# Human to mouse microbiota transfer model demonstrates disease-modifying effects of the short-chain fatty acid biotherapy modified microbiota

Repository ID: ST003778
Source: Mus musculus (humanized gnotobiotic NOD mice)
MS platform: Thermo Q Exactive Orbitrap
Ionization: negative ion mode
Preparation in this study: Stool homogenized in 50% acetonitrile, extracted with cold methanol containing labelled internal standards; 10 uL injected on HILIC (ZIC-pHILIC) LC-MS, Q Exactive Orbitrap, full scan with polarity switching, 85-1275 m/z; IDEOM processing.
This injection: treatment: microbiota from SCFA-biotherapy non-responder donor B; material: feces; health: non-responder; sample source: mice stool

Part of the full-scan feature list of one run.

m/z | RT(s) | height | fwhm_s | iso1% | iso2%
175.061 | 460 | 2.4e6 | 8 | - | -
170.082 | 460 | 2.2e6 | 8 | - | -
161.082 | 460 | 2.2e6 | 10 | - | -
339.157 | 460 | 2.2e6 | 6 | - | -
222.077 | 460 | 2.2e6 | 13 | - | -
289.039 | 460 | 2.1e6 | 10 | - | -
421.160 | 460 | 2.1e6 | 6 | - | -
235.028 | 460 | 2.0e6 | 10 | - | -
182.046 | 460 | 2.0e6 | 8 | - | -
266.067 | 460 | 1.9e6 | 7 | - | -
263.129 | 460 | 1.9e6 | 8 | - | -
385.113 | 460 | 1.9e6 | 7 | - | -
255.051 | 460 | 1.9e6 | 8 | - | -
350.088 | 460 | 1.9e6 | 20 | - | -
350.172 | 460 | 1.9e6 | 6 | - | -
365.135 | 460 | 1.8e6 | 7 | - | -
245.139 | 460 | 1.8e6 | 5 | - | -
244.082 | 460 | 1.8e6 | 13 | - | -
235.082 | 460 | 1.8e6 | 10 | - | -
183.077 | 460 | 1.8e6 | 8 | - | -
215.103 | 460 | 1.7e6 | 7 | - | -
281.114 | 460 | 1.7e6 | 8 | - | -
380.182 | 460 | 1.7e6 | 8 | - | -
293.067 | 460 | 1.7e6 | 8 | - | -
154.984 | 460 | 1.6e6 | 6 | - | -
393.166 | 460 | 1.6e6 | 6 | - | -
162.023 | 460 | 1.6e6 | 5 | - | -
360.110 | 460 | 1.6e6 | 8 | - | -
293.114 | 460 | 1.6e6 | 6 | - | -
195.032 | 460 | 1.6e6 | 10 | - | -
119.017 | 460 | 1.6e6 | 6 | - | -
212.093 | 460 | 1.6e6 | 9 | - | -
251.614 | 460 | 1.5e6 | 5 | - | -
304.572 | 460 | 1.5e6 | 12 | - | -
197.093 | 460 | 1.5e6 | 9 | - | -
383.098 | 460 | 1.5e6 | 8 | - | -
266.127 | 460 | 1.5e6 | 7 | - | -
354.065 | 460 | 1.4e6 | 13 | - | -
317.087 | 460 | 1.3e6 | 10 | - | -
172.098 | 460 | 1.3e6 | 5 | - | -
99.045 | 460 | 1.2e6 | 6 | - | -
351.039 | 461 | 2.6e6 | 10 | - | -
359.113 | 461 | 2.6e6 | 7 | - | -
225.041 | 461 | 2.3e6 | 9 | - | -
174.097 | 461 | 1.9e6 | 7 | - | -
277.072 | 461 | 1.8e6 | 14 | - | -
210.041 | 461 | 1.7e6 | 7 | - | -
247.119 | 461 | 1.5e6 | 12 | - | -
215.093 | 461 | 1.4e6 | 8 | - | -
216.078 | 461 | 1.4e6 | 7 | - | -
246.078 | 462 | 2.4e6 | 8 | - | -
244.616 | 462 | 2.3e6 | 12 | - | -
349.023 | 462 | 1.8e6 | 8 | - | -
357.080 | 462 | 1.8e6 | 5 | - | -
354.119 | 462 | 1.7e6 | 9 | - | -
168.030 | 462 | 9.6e5 | 6 | - | -
179.002 | 463 | 2.4e6 | 12 | - | -
332.045 | 463 | 1.5e6 | 7 | - | -
410.145 | 463 | 9.2e5 | 4 | - | -
343.197 | 463 | 8.4e5 | 5 | - | -
609.145 | 464 | 1.8e6 | 36 | 30 | -
144.067 | 464 | 1.6e6 | 14 | - | -
217.036 | 464 | 1.3e6 | 10 | - | -
249.007 | 464 | 8.3e5 | 4 | - | -
377.135 | 464 | 7.7e5 | 9 | - | -
549.237 | 464 | 1.4e6 | 10 | - | -
280.236 | 464 | 8.2e5 | 152 | - | -
579.135 | 465 | 7.7e5 | 11 | - | -
309.146 | 465 | 6.8e5 | 11 | - | -
274.076 | 465 | 6.7e5 | 27 | - | -
263.077 | 465 | 5.3e5 | 12 | - | -
345.098 | 466 | 7.1e5 | 7 | - | -
212.990 | 466 | 6.6e5 | 4 | - | -
188.056 | 466 | 5.0e5 | 24 | - | -
298.129 | 466 | 4.8e5 | 18 | - | -
210.992 | 466 | 4.7e5 | 5 | - | -
299.125 | 466 | 4.7e5 | 13 | - | -
171.030 | 467 | 2.2e6 | 16 | - | -
249.088 | 467 | 1.5e6 | 14 | - | -
509.218 | 467 | 7.1e5 | 7 | - | -
265.107 | 467 | 6.6e5 | 8 | - | -
387.129 | 467 | 5.5e5 | 15 | - | -
277.217 | 467 | 4.8e5 | 56 | - | -
289.064 | 468 | 9.6e5 | 8 | - | -
181.069 | 468 | 7.5e5 | 19 | - | -
315.108 | 468 | 7.4e5 | 24 | - | -
134.061 | 468 | 5.0e5 | 9 | - | -
256.094 | 469 | 1.7e6 | 13 | - | -
329.183 | 469 | 1.1e6 | 30 | - | -
114.936 | 469 | 8.5e5 | 35 | - | -
228.033 | 469 | 4.9e5 | 23 | - | -
491.125 | 470 | 1.1e6 | 14 | - | -
189.056 | 470 | 5.5e5 | 14 | - | -
184.043 | 470 | 4.1e5 | 13 | - | -
316.102 | 470 | 3.0e5 | 8 | - | -
211.072 | 471 | 1.3e6 | 22 | - | -
513.329 | 471 | 5.6e5 | 39 | - | -
203.035 | 471 | 4.8e5 | 11 | - | -
137.036 | 471 | 4.7e5 | 14 | - | -
232.073 | 471 | 3.4e5 | 8 | - | -
349.002 | 472 | 4.6e5 | 30 | - | -
197.012 | 472 | 3.8e5 | 7 | - | -
246.045 | 472 | 3.4e5 | 6 | - | -
190.018 | 473 | 1.0e6 | 20 | - | -
207.077 | 473 | 6.7e5 | 17 | - | -
191.083 | 473 | 5.0e5 | 22 | - | -
435.177 | 473 | 4.6e5 | 25 | - | -
430.135 | 473 | 4.5e5 | 12 | - | -
203.083 | 473 | 3.8e5 | 10 | - | -
305.071 | 473 | 3.3e5 | 6 | - | -
195.588 | 473 | 3.2e5 | 6 | - | -
261.098 | 474 | 7.0e5 | 49 | - | -
227.202 | 474 | 6.0e5 | 142 | - | -
218.067 | 474 | 4.5e5 | 11 | - | -
352.152 | 474 | 4.0e5 | 7 | - | -
415.123 | 474 | 3.4e5 | 16 | - | -
179.083 | 474 | 3.3e5 | 32 | - | -
349.152 | 474 | 1.6e6 | 18 | - | -
274.093 | 474 | 1.3e6 | 25 | - | -
218.013 | 474 | 7.9e5 | 10 | - | -
251.077 | 474 | 4.6e5 | 17 | - | -
134.047 | 474 | 4.4e5 | 15 | - | -
321.028 | 474 | 4.1e5 | 7 | - | -
273.039 | 474 | 4.0e5 | 14 | - | -
219.089 | 474 | 4.0e5 | 11 | - | -
313.141 | 474 | 3.7e5 | 15 | - | -
109.041 | 474 | 3.3e5 | 9 | - | -
600.817 | 475 | 4.8e5 | 16 | - | -
182.082 | 475 | 4.7e5 | 25 | - | -
151.007 | 475 | 4.6e5 | 7 | - | -
350.124 | 475 | 4.5e5 | 28 | - | -
368.100 | 475 | 3.3e5 | 6 | - | -
554.140 | 476 | 1.7e6 | 23 | 39 | -
165.079 | 476 | 1.4e6 | 8 | - | -
267.146 | 476 | 1.2e6 | 28 | - | -
262.086 | 476 | 8.1e5 | 16 | - | -
165.037 | 476 | 7.4e5 | 6 | - | -
363.145 | 476 | 7.3e5 | 11 | - | -
125.900 | 476 | 7.3e5 | 144 | - | -
271.072 | 476 | 6.7e5 | 7 | - | -
393.187 | 476 | 6.2e5 | 55 | - | -
153.031 | 476 | 5.7e5 | 17 | - | -
227.076 | 476 | 5.7e5 | 21 | - | -
187.038 | 476 | 5.5e5 | 13 | - | -
453.101 | 476 | 4.9e5 | 13 | - | -
305.043 | 476 | 4.7e5 | 6 | - | -
196.072 | 476 | 4.2e5 | 4 | - | -
372.129 | 476 | 3.7e5 | 25 | - | -
338.184 | 476 | 3.7e5 | 5 | - | -
137.024 | 476 | 3.6e5 | 9 | - | -
169.098 | 476 | 3.5e5 | 26 | - | -
253.108 | 477 | 8.5e5 | 15 | - | -
333.121 | 477 | 4.8e5 | 5 | - | -
267.099 | 477 | 4.3e5 | 16 | - | -
194.082 | 477 | 3.4e5 | 20 | - | -
201.023 | 477 | 3.3e5 | 7 | - | -
359.146 | 477 | 3.3e5 | 8 | - | -
247.028 | 477 | 3.2e5 | 30 | - | -
318.109 | 478 | 1.6e6 | 15 | - | -
139.004 | 478 | 6.5e5 | 39 | - | -
396.101 | 478 | 5.6e5 | 26 | - | -
361.130 | 478 | 5.1e5 | 16 | - | -
406.199 | 478 | 5.0e5 | 37 | - | -
291.049 | 478 | 4.4e5 | 18 | - | -
373.112 | 478 | 4.2e5 | 10 | - | -
397.171 | 478 | 4.1e5 | 26 | - | -
332.062 | 478 | 4.1e5 | 10 | - | -
233.032 | 478 | 3.8e5 | 10 | - | -
353.135 | 478 | 3.7e5 | 7 | - | -
324.080 | 478 | 3.6e5 | 8 | - | -
163.040 | 479 | 2.0e6 | 13 | - | -
299.073 | 479 | 1.1e6 | 20 | - | -
317.135 | 479 | 4.8e5 | 20 | - | -
315.071 | 479 | 4.7e5 | 13 | - | -
271.130 | 479 | 3.9e5 | 42 | - | -
111.045 | 479 | 3.7e5 | 25 | - | -
320.113 | 479 | 3.4e5 | 10 | - | -
433.256 | 479 | 3.3e5 | 7 | - | -
358.198 | 480 | 9.4e5 | 48 | - | -
178.596 | 480 | 5.7e5 | 25 | - | -
323.124 | 480 | 5.0e5 | 13 | - | -
343.151 | 480 | 4.1e5 | 15 | - | -
223.072 | 480 | 3.6e5 | 65 | - | -
325.140 | 480 | 3.6e5 | 30 | - | -
164.035 | 480 | 2.9e5 | 14 | - | -
288.156 | 481 | 2.1e6 | 44 | - | -
332.122 | 481 | 1.0e6 | 15 | - | -
238.035 | 481 | 9.7e5 | 13 | - | -
252.107 | 481 | 4.6e5 | 19 | - | -
218.075 | 481 | 3.9e5 | 13 | - | -
359.193 | 481 | 3.9e5 | 29 | - | -
369.118 | 481 | 3.7e5 | 11 | - | -
316.082 | 482 | 9.7e5 | 22 | - | -
266.090 | 482 | 8.7e5 | 13 | - | -
231.077 | 482 | 3.4e5 | 17 | - | -
85.029 | 482 | 3.3e5 | 17 | - | -
259.130 | 482 | 3.3e5 | 28 | - | -
235.072 | 482 | 3.1e5 | 17 | - | -
96.970 | 482 | 3.1e5 | 5 | - | -
207.051 | 482 | 3.1e5 | 10 | - | -
